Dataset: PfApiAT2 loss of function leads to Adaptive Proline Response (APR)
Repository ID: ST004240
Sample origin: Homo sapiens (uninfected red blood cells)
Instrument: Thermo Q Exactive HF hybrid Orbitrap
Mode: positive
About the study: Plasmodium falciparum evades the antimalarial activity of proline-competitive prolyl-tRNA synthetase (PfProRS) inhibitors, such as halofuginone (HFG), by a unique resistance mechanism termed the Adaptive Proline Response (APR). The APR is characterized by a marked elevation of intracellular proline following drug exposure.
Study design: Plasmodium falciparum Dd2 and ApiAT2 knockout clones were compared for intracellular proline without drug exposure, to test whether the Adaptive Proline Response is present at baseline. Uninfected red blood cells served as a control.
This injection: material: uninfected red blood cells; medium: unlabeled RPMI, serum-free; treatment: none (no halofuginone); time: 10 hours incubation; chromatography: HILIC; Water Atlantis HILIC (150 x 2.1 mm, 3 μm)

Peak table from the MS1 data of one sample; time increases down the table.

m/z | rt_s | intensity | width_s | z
89.842 | 395 | 4.4e5 | 4 | -
788.555 | 396 | 3.1e5 | 3 | 1
227.125 | 396 | 1.8e6 | 3 | 1
291.044 | 396 | 2.9e5 | 4 | -
136.048 | 396 | 1.9e6 | 4 | 1
454.389 | 396 | 1.2e6 | 3 | 1
115.063 | 396 | 9.0e5 | 4 | -
89.618 | 396 | 6.6e5 | 3 | -
89.729 | 396 | 3.0e5 | 3 | -
89.616 | 396 | 2.8e5 | 3 | -
86.071 | 396 | 2.6e5 | 2 | -
796.582 | 397 | 1.4e6 | 3 | 1
87.062 | 397 | 8.6e5 | 3 | -
86.949 | 397 | 8.5e5 | 1 | -
772.619 | 397 | 1.3e6 | 7 | 1
771.606 | 397 | 6.1e5 | 6 | -
86.949 | 397 | 1.6e6 | 3 | -
474.357 | 397 | 3.1e5 | 3 | -
87.061 | 398 | 6.8e5 | 2 | -
141.958 | 398 | 6.4e5 | 4 | -
104.107 | 398 | 4.6e5 | 3 | -
87.397 | 398 | 3.2e5 | 2 | -
87.623 | 398 | 2.7e5 | 1 | -
172.956 | 398 | 2.1e5 | 3 | -
448.342 | 398 | 2.2e6 | 3 | 1
87.062 | 398 | 1.6e6 | 2 | -
244.075 | 398 | 6.6e5 | 4 | -
90.289 | 398 | 2.2e5 | 3 | -
195.640 | 398 | 2.2e5 | 3 | -
87.175 | 398 | 8.5e5 | 2 | -
85.398 | 398 | 3.2e5 | 2 | -
756.588 | 398 | 2.4e5 | 2 | 1
452.373 | 398 | 1.2e6 | 3 | 1
87.623 | 398 | 6.3e5 | 1 | -
118.065 | 399 | 8.5e5 | 12 | -
798.596 | 399 | 4.5e5 | 4 | 1
214.081 | 399 | 3.7e5 | 18 | -
140.143 | 399 | 1.7e6 | 2 | -
206.100 | 399 | 9.6e5 | 3 | -
146.092 | 399 | 7.0e5 | 4 | -
87.734 | 399 | 3.8e5 | 2 | -
214.100 | 399 | 2.5e5 | 4 | -
87.510 | 400 | 1.6e6 | 2 | -
450.358 | 400 | 1.0e6 | 3 | 1
214.085 | 400 | 7.5e5 | 9 | -
87.509 | 400 | 6.6e5 | 2 | -
87.620 | 400 | 2.1e5 | 3 | -
87.175 | 400 | 1.5e6 | 3 | -
87.397 | 400 | 1.5e6 | 3 | -
87.286 | 400 | 7.2e5 | 3 | -
520.333 | 400 | 3.4e5 | 3 | -
776.606 | 400 | 2.9e5 | 3 | -
787.662 | 400 | 2.7e5 | 1 | 1
84.619 | 400 | 4.9e5 | 1 | -
754.536 | 400 | 3.9e5 | 3 | 1
276.101 | 400 | 9.0e5 | 5 | 1
774.597 | 401 | 1.8e6 | 4 | 1
84.507 | 401 | 2.2e6 | 4 | -
84.283 | 401 | 1.8e6 | 1 | -
102.128 | 401 | 1.7e6 | 5 | -
84.619 | 401 | 1.1e6 | 3 | -
770.566 | 401 | 2.6e5 | 5 | 1
774.634 | 401 | 7.1e5 | 4 | 1
84.731 | 401 | 2.3e5 | 3 | -
84.506 | 402 | 1.4e6 | 1 | -
84.394 | 402 | 1.2e6 | 2 | -
84.620 | 402 | 1.6e6 | 3 | -
718.573 | 402 | 1.0e6 | 5 | 1
190.144 | 402 | 3.0e5 | 4 | -
399.357 | 402 | 2.6e5 | 3 | -
84.395 | 403 | 1.8e6 | 4 | -
184.073 | 403 | 1.7e6 | 8 | 1
428.362 | 403 | 3.1e5 | 2 | -
189.640 | 403 | 4.8e5 | 4 | -
414.357 | 404 | 6.6e5 | 3 | 1
750.589 | 404 | 2.5e5 | 2 | -
746.567 | 404 | 1.0e6 | 3 | 1
764.604 | 404 | 7.6e5 | 4 | 1
231.116 | 404 | 6.4e5 | 98 | -
84.732 | 404 | 2.5e5 | 3 | -
124.087 | 404 | 2.0e6 | 6 | -
744.552 | 404 | 1.8e6 | 3 | 1
81.617 | 404 | 1.4e6 | 3 | -
104.107 | 404 | 6.4e5 | 1 | -
81.616 | 404 | 5.4e5 | 1 | -
748.581 | 405 | 1.2e6 | 3 | 1
791.599 | 405 | 2.4e5 | 3 | 1
81.394 | 405 | 2.4e5 | 3 | -
380.255 | 405 | 3.4e5 | 6 | -
214.100 | 405 | 2.4e5 | 5 | -
81.728 | 405 | 3.0e5 | 3 | -
730.537 | 406 | 2.4e6 | 3 | 1
81.618 | 406 | 1.9e6 | 2 | -
793.616 | 406 | 1.4e6 | 3 | 1
81.729 | 406 | 7.7e5 | 3 | -
754.534 | 406 | 2.6e5 | 3 | -
186.213 | 406 | 3.0e5 | 2 | -
146.165 | 406 | 2.3e6 | 2 | -
102.128 | 406 | 1.5e6 | 3 | -
720.552 | 406 | 9.6e5 | 3 | 1
182.985 | 406 | 8.5e5 | 7 | -
104.107 | 406 | 7.8e5 | 1 | -
164.092 | 406 | 5.2e5 | 9 | -
172.956 | 406 | 2.5e5 | 1 | -
382.271 | 406 | 2.4e5 | 6 | -
159.969 | 407 | 3.4e5 | 6 | -
131.930 | 407 | 2.5e5 | 3 | -
102.128 | 407 | 1.4e6 | 1 | -
422.325 | 407 | 6.6e5 | 4 | 1
128.131 | 407 | 3.3e5 | 2 | -
728.520 | 407 | 2.4e5 | 3 | 1
128.143 | 408 | 3.5e5 | 5 | -
72.081 | 408 | 2.7e5 | 4 | -
146.154 | 408 | 2.2e5 | 8 | -
102.128 | 408 | 1.4e6 | 2 | -
398.326 | 408 | 7.2e5 | 4 | 1
186.213 | 408 | 3.6e5 | 7 | -
369.084 | 408 | 3.5e5 | 9 | -
101.071 | 409 | 2.3e6 | 5 | -
128.131 | 409 | 1.0e6 | 1 | -
174.014 | 409 | 4.1e5 | 8 | 1
181.026 | 409 | 3.5e5 | 4 | -
130.050 | 409 | 1.1e6 | 5 | -
184.170 | 409 | 3.6e5 | 5 | -
127.125 | 409 | 3.2e5 | 2 | -
371.326 | 410 | 5.1e5 | 4 | 1
776.578 | 410 | 3.7e5 | 3 | 1
127.125 | 411 | 9.5e5 | 1 | -
141.958 | 411 | 8.2e5 | 6 | 1
102.128 | 411 | 1.4e6 | 2 | -
386.326 | 411 | 3.0e5 | 3 | 1
157.110 | 411 | 2.1e5 | 2 | -
188.068 | 411 | 2.5e5 | 4 | -
214.098 | 411 | 2.5e5 | 8 | -
774.563 | 412 | 4.4e5 | 3 | 1
678.506 | 412 | 2.7e5 | 3 | 1
131.049 | 412 | 2.5e5 | 3 | -
322.143 | 412 | 2.2e5 | 4 | -
127.125 | 412 | 1.7e6 | 3 | 1
210.050 | 412 | 1.3e6 | 3 | -
301.284 | 412 | 4.9e5 | 4 | 1
149.060 | 412 | 4.0e5 | 3 | -
221.092 | 412 | 2.7e5 | 4 | -
72.081 | 412 | 2.5e5 | 1 | -
336.317 | 412 | 2.4e5 | 16 | -
103.054 | 412 | 2.1e5 | 3 | -
218.100 | 412 | 1.5e6 | 3 | 1
102.128 | 412 | 1.4e6 | 4 | -
116.107 | 412 | 3.8e5 | 10 | -
114.092 | 412 | 2.7e5 | 30 | -
118.065 | 412 | 8.4e5 | 14 | -
157.110 | 412 | 2.9e5 | 2 | 1
196.118 | 413 | 3.4e5 | 4 | 1
564.359 | 413 | 3.3e5 | 5 | -
214.100 | 413 | 2.9e5 | 13 | -
75.100 | 413 | 8.7e5 | 2 | -
139.131 | 414 | 1.5e6 | 1 | -
372.310 | 414 | 1.6e6 | 3 | 1
127.125 | 414 | 5.9e5 | 2 | -
159.969 | 414 | 2.3e5 | 2 | -
120.081 | 415 | 1.6e6 | 1 | -
114.066 | 415 | 4.2e5 | 9 | 1
72.081 | 415 | 3.3e5 | 3 | -
87.055 | 415 | 4.0e5 | 12 | -
174.149 | 415 | 3.2e5 | 6 | -
121.101 | 415 | 3.8e5 | 2 | -
130.098 | 415 | 2.1e5 | 6 | -
83.060 | 416 | 8.7e5 | 7 | -
90.977 | 416 | 2.3e5 | 12 | -
102.128 | 416 | 1.5e6 | 3 | -
112.112 | 416 | 2.7e5 | 9 | -
186.213 | 416 | 3.8e5 | 6 | -
121.101 | 417 | 5.1e5 | 3 | -
247.166 | 417 | 3.9e5 | 17 | -
165.055 | 417 | 2.0e6 | 4 | 1
214.100 | 417 | 3.1e5 | 6 | -
123.044 | 417 | 2.9e5 | 3 | -
147.076 | 417 | 2.3e6 | 10 | 1
230.140 | 417 | 4.8e5 | 9 | -
129.139 | 418 | 1.3e6 | 10 | 1
136.076 | 418 | 1.2e6 | 4 | -
202.216 | 418 | 1.6e6 | 19 | -
75.100 | 418 | 1.0e6 | 3 | -
226.045 | 418 | 8.8e5 | 4 | 1
147.168 | 418 | 8.5e5 | 10 | -
72.081 | 418 | 4.1e5 | 6 | -
118.087 | 419 | 3.7e5 | 16 | -
288.289 | 419 | 3.3e5 | 18 | -
75.100 | 419 | 1.0e6 | 4 | -
158.154 | 419 | 1.0e6 | 4 | -
200.085 | 419 | 9.4e5 | 5 | 1
343.295 | 419 | 6.5e5 | 4 | 1
188.228 | 419 | 3.9e5 | 19 | -
365.277 | 419 | 2.3e5 | 4 | -
88.087 | 419 | 2.4e5 | 4 | -
294.128 | 420 | 3.7e5 | 4 | -
86.096 | 420 | 3.1e5 | 3 | -
293.136 | 421 | 9.5e5 | 4 | -
308.127 | 421 | 6.1e5 | 4 | -
186.213 | 421 | 3.2e5 | 10 | -
186.232 | 421 | 2.6e5 | 1 | -
102.128 | 421 | 1.3e6 | 8 | -
132.102 | 421 | 8.3e5 | 2 | -
214.085 | 421 | 7.0e5 | 4 | -
226.951 | 421 | 3.2e5 | 10 | -
101.071 | 421 | 9.1e5 | 2 | -
90.408 | 422 | 8.5e5 | 2 | -
86.096 | 422 | 7.1e5 | 1 | -
118.065 | 422 | 7.6e5 | 5 | -
398.340 | 422 | 5.0e5 | 6 | -
90.091 | 423 | 3.8e5 | 6 | -
90.408 | 423 | 1.9e6 | 1 | -
90.183 | 423 | 6.2e5 | 5 | -
90.296 | 423 | 2.9e5 | 2 | -
398.842 | 423 | 2.8e5 | 6 | -
150.128 | 424 | 3.1e5 | 5 | -
90.408 | 424 | 2.3e6 | 3 | -
90.520 | 424 | 1.1e6 | 5 | -
90.407 | 424 | 1.1e6 | 3 | -
90.518 | 424 | 5.4e5 | 4 | -
90.183 | 424 | 4.4e5 | 1 | -
608.385 | 424 | 2.2e5 | 4 | -
90.296 | 425 | 4.7e5 | 3 | -
90.184 | 425 | 1.0e6 | 3 | -
214.080 | 425 | 3.8e5 | 21 | -
678.469 | 425 | 3.1e5 | 5 | 1
799.668 | 426 | 2.0e6 | 4 | -
147.076 | 426 | 1.1e6 | 9 | -
101.071 | 426 | 8.0e5 | 8 | -
75.100 | 426 | 4.7e5 | 3 | -
797.652 | 426 | 4.3e5 | 4 | 1
87.294 | 426 | 2.9e5 | 4 | -
290.138 | 426 | 2.2e6 | 4 | 1
312.120 | 426 | 2.1e5 | 3 | -
133.105 | 427 | 2.0e6 | 2 | 1
176.066 | 427 | 2.0e6 | 3 | 1
773.651 | 427 | 3.1e5 | 4 | 1
192.159 | 428 | 8.9e5 | 5 | -
83.060 | 428 | 4.5e5 | 1 | -
72.081 | 428 | 2.1e5 | 5 | -
783.636 | 428 | 1.0e6 | 4 | 1
150.058 | 428 | 1.7e6 | 2 | -
165.113 | 429 | 2.4e6 | 2 | -
133.032 | 429 | 5.9e5 | 1 | -
72.081 | 429 | 2.5e5 | 1 | -
214.101 | 429 | 2.1e5 | 3 | -
759.635 | 429 | 1.6e6 | 4 | 1
182.985 | 429 | 1.0e6 | 3 | -
141.958 | 429 | 9.7e5 | 3 | -
159.969 | 429 | 4.1e5 | 3 | -
781.618 | 429 | 3.6e5 | 5 | 1
83.060 | 429 | 6.0e5 | 2 | -
779.602 | 429 | 3.8e5 | 5 | 1
118.087 | 430 | 2.7e5 | 7 | -
160.169 | 430 | 2.7e5 | 4 | -
102.128 | 430 | 1.1e6 | 4 | -
186.213 | 430 | 3.2e5 | 13 | -
757.620 | 430 | 2.2e6 | 4 | 1
186.218 | 430 | 7.1e5 | 2 | 1
144.982 | 431 | 7.1e5 | 18 | -
247.166 | 431 | 3.2e5 | 8 | 1
745.621 | 431 | 2.5e5 | 5 | -
203.223 | 431 | 2.1e6 | 7 | 1
129.139 | 431 | 7.3e5 | 8 | -
118.123 | 431 | 3.7e5 | 11 | 1
90.977 | 431 | 3.7e5 | 9 | -
118.065 | 431 | 7.7e5 | 10 | -
186.215 | 431 | 2.5e5 | 10 | -
83.060 | 431 | 4.5e5 | 2 | -
72.081 | 431 | 2.8e5 | 3 | -
133.032 | 432 | 2.1e6 | 4 | 1
75.100 | 432 | 1.8e6 | 4 | -
194.022 | 432 | 8.4e5 | 3 | -
292.132 | 432 | 8.2e5 | 3 | 1
104.053 | 432 | 7.8e5 | 4 | -
651.442 | 432 | 3.6e5 | 5 | 1
228.098 | 432 | 3.1e5 | 4 | -
666.433 | 432 | 2.4e5 | 4 | 1
650.438 | 432 | 8.6e5 | 5 | -
672.420 | 433 | 2.6e5 | 4 | 1
75.100 | 434 | 1.4e6 | 3 | -
728.575 | 434 | 8.6e5 | 3 | -
81.288 | 434 | 4.5e5 | 2 | -
312.040 | 434 | 2.9e5 | 5 | -
751.570 | 434 | 1.3e6 | 3 | 1
81.064 | 434 | 2.3e5 | 3 | -
78.398 | 434 | 2.2e5 | 3 | -
133.105 | 434 | 2.0e6 | 3 | 1
122.081 | 434 | 3.7e5 | 18 | -
78.172 | 434 | 2.3e5 | 1 | -
734.616 | 435 | 2.2e5 | 5 | -
329.142 | 435 | 2.1e5 | 3 | -
278.116 | 435 | 1.3e6 | 4 | -
739.571 | 435 | 5.3e5 | 3 | 1
80.616 | 435 | 2.5e5 | 1 | -
260.124 | 436 | 8.2e5 | 3 | -
75.100 | 436 | 5.6e5 | 1 | -
83.060 | 436 | 3.8e5 | 7 | -
124.112 | 436 | 3.1e5 | 5 | -
717.589 | 436 | 2.0e6 | 4 | 1
715.573 | 436 | 2.2e5 | 4 | 1
78.284 | 437 | 5.4e5 | 1 | -
75.100 | 437 | 5.2e5 | 5 | -
741.528 | 437 | 4.3e5 | 3 | 1
762.622 | 437 | 2.1e5 | 3 | 1
216.096 | 437 | 2.1e5 | 6 | -
214.100 | 437 | 2.1e5 | 3 | -
90.977 | 437 | 9.5e5 | 1 | -
685.563 | 437 | 2.7e5 | 5 | -
78.285 | 438 | 1.8e6 | 4 | -
78.284 | 438 | 8.5e5 | 5 | -
214.085 | 438 | 5.9e5 | 9 | -
80.616 | 438 | 8.0e5 | 3 | -
78.172 | 438 | 2.0e6 | 3 | -
78.397 | 438 | 3.9e5 | 3 | -
704.640 | 438 | 2.7e5 | 4 | -
175.892 | 438 | 2.7e5 | 4 | -
206.104 | 438 | 2.3e5 | 5 | -
122.081 | 438 | 2.2e5 | 4 | -
343.285 | 438 | 1.0e6 | 5 | 2
726.057 | 438 | 1.0e6 | 3 | 1
80.728 | 438 | 3.7e5 | 3 | -
677.557 | 438 | 2.5e5 | 4 | 1
77.950 | 438 | 2.4e5 | 4 | -
759.546 | 438 | 2.2e5 | 2 | 2
794.044 | 439 | 3.9e5 | 2 | 1
719.568 | 439 | 2.7e5 | 3 | 1
88.170 | 439 | 2.1e5 | 4 | -
214.081 | 439 | 2.9e5 | 9 | -
146.165 | 439 | 2.1e6 | 3 | -
80.615 | 439 | 3.7e5 | 3 | -
132.003 | 440 | 2.7e5 | 1 | -
80.728 | 440 | 2.6e5 | 2 | -
442.260 | 440 | 2.1e5 | 4 | 2
723.540 | 440 | 2.3e6 | 4 | 1
689.558 | 440 | 2.2e6 | 3 | 1
104.107 | 440 | 1.9e6 | 3 | 1
165.113 | 441 | 1.9e6 | 4 | -
188.070 | 441 | 2.0e6 | 3 | 1
711.540 | 441 | 1.5e6 | 3 | 1
675.542 | 441 | 1.3e6 | 3 | 1
791.527 | 441 | 7.2e5 | 3 | 1
123.092 | 441 | 6.0e5 | 4 | -
779.526 | 441 | 4.8e5 | 3 | 1
306.192 | 441 | 3.0e5 | 3 | -
114.092 | 441 | 2.3e5 | 3 | -
285.099 | 441 | 2.1e5 | 3 | -
158.956 | 441 | 3.6e5 | 5 | -
226.931 | 442 | 3.2e5 | 4 | -
568.892 | 442 | 5.7e5 | 7 | -
226.927 | 442 | 2.1e5 | 2 | -
697.524 | 442 | 2.0e6 | 4 | 1
337.113 | 442 | 1.7e6 | 3 | 1
515.263 | 442 | 9.8e5 | 3 | 1
210.052 | 442 | 6.4e5 | 2 | -
226.970 | 442 | 3.2e5 | 6 | -
296.943 | 442 | 2.3e5 | 6 | -
363.929 | 443 | 2.0e6 | 7 | -
185.115 | 443 | 1.7e6 | 10 | -
91.980 | 443 | 1.1e6 | 8 | -
765.511 | 443 | 7.4e5 | 4 | 1
304.058 | 443 | 3.2e5 | 7 | -
668.869 | 443 | 7.8e5 | 6 | -
220.167 | 443 | 2.7e5 | 7 | -
669.370 | 443 | 2.3e5 | 7 | -
132.003 | 443 | 5.6e5 | 9 | -
703.364 | 443 | 4.8e5 | 5 | -
93.203 | 443 | 3.0e5 | 6 | -
90.972 | 443 | 2.3e5 | 2 | -
277.098 | 444 | 5.3e5 | 8 | -
70.540 | 444 | 5.0e5 | 7 | -
737.358 | 444 | 4.6e5 | 5 | -
85.649 | 444 | 3.2e5 | 6 | -
736.856 | 444 | 1.8e6 | 6 | -
364.930 | 444 | 7.2e5 | 7 | -
78.095 | 444 | 3.8e5 | 6 | -
100.757 | 444 | 2.1e5 | 4 | -
771.351 | 444 | 7.2e5 | 6 | -
238.067 | 445 | 3.6e5 | 7 | -
92.981 | 445 | 4.7e5 | 8 | -
218.152 | 445 | 2.3e5 | 8 | -
203.223 | 446 | 9.2e5 | 5 | -
160.968 | 446 | 7.4e5 | 7 | -
737.858 | 446 | 2.3e5 | 7 | -
159.967 | 446 | 1.8e6 | 8 | -
635.878 | 446 | 1.2e6 | 7 | 1
158.958 | 446 | 4.5e5 | 2 | -
74.096 | 446 | 1.9e6 | 5 | -
102.128 | 446 | 2.2e6 | 1 | -
226.966 | 447 | 5.4e5 | 2 | -
158.971 | 448 | 3.3e5 | 3 | -
129.139 | 448 | 3.2e5 | 8 | -
72.081 | 449 | 3.9e5 | 1 | -
158.957 | 449 | 3.6e5 | 1 | -
186.212 | 449 | 2.3e5 | 2 | -
284.331 | 449 | 1.5e6 | 57 | -
216.922 | 449 | 5.1e5 | 3 | -
130.159 | 449 | 2.4e6 | 2 | -
146.165 | 449 | 1.8e6 | 7 | 1
118.065 | 450 | 7.6e5 | 5 | -
